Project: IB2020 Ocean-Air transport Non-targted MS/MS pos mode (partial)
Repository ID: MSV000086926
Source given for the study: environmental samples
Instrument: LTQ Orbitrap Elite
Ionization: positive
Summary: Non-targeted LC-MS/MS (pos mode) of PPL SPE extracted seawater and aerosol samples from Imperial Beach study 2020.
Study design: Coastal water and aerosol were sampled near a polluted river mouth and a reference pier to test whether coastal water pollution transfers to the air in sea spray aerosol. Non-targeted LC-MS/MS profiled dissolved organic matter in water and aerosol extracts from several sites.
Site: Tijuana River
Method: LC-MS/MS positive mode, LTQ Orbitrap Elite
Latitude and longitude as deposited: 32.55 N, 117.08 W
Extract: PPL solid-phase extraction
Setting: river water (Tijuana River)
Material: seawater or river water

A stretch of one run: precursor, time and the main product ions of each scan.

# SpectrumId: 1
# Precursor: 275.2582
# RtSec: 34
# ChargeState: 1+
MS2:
62.0043 0.071
62.0462 0.057
62.0927 0.061
64.9487 0.056
73.9465 0.071
77.8749 0.061
80.9479 0.187
90.9761 1.000
93.8870 0.071
104.8902 0.076
123.8556 0.068
202.8311 0.066
204.0982 0.227
234.8736 0.197
250.9378 0.081
252.8854 0.126
257.1602 0.138
261.7550 0.075
END

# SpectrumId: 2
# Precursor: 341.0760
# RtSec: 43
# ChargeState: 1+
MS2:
261.1176 1.000
341.0742 0.324
END

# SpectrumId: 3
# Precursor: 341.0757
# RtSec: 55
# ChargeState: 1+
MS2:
261.1176 1.000
341.0745 0.327
END

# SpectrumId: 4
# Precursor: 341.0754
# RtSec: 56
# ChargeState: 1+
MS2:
261.1177 1.000
341.0745 0.327
END

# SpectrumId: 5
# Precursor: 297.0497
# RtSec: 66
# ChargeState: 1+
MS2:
191.0762 0.043
217.0916 1.000
235.1023 0.136
297.0485 0.673
END

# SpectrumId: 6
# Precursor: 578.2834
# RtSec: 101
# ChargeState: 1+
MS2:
133.0856 0.032
139.0724 0.184
153.0883 0.298
183.0986 0.784
214.2526 1.000
215.1247 0.608
215.2560 0.930
238.1438 0.044
239.1486 0.569
261.1289 0.156
284.2061 0.155
323.1053 0.084
357.0537 0.049
389.2125 0.137
END

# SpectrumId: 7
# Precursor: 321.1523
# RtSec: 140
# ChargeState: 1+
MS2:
303.1410 0.730
304.1447 0.081
321.1507 1.000
END

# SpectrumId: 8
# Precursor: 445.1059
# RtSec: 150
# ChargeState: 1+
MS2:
277.0956 0.022
321.1218 0.033
365.1479 0.625
366.1514 0.097
445.1045 1.000
END

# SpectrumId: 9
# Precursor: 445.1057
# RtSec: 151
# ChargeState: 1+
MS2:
277.0954 0.019
321.1218 0.031
365.1478 0.605
366.1511 0.090
445.1043 1.000
END

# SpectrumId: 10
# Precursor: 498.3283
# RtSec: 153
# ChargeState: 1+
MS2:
51.9247 0.030
61.0905 0.031
76.0714 0.032
96.8970 0.036
136.0594 0.035
143.0204 0.034
149.9896 0.041
150.9668 0.037
153.1019 0.035
154.1216 0.112
172.1326 1.000
231.0100 0.041
248.1481 0.068
258.7757 0.042
273.9535 0.037
276.9257 0.033
308.3675 0.037
349.1903 0.062
412.2109 0.061
END

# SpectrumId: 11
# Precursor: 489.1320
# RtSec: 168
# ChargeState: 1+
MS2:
277.0952 0.018
321.1219 0.012
365.1474 0.025
409.1736 0.382
410.1770 0.068
489.1300 1.000
END

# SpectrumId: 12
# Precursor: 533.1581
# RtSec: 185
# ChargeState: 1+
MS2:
233.0692 0.010
277.0952 0.021
365.1478 0.011
409.1733 0.022
453.1998 0.337
454.2029 0.065
533.1559 1.000
END
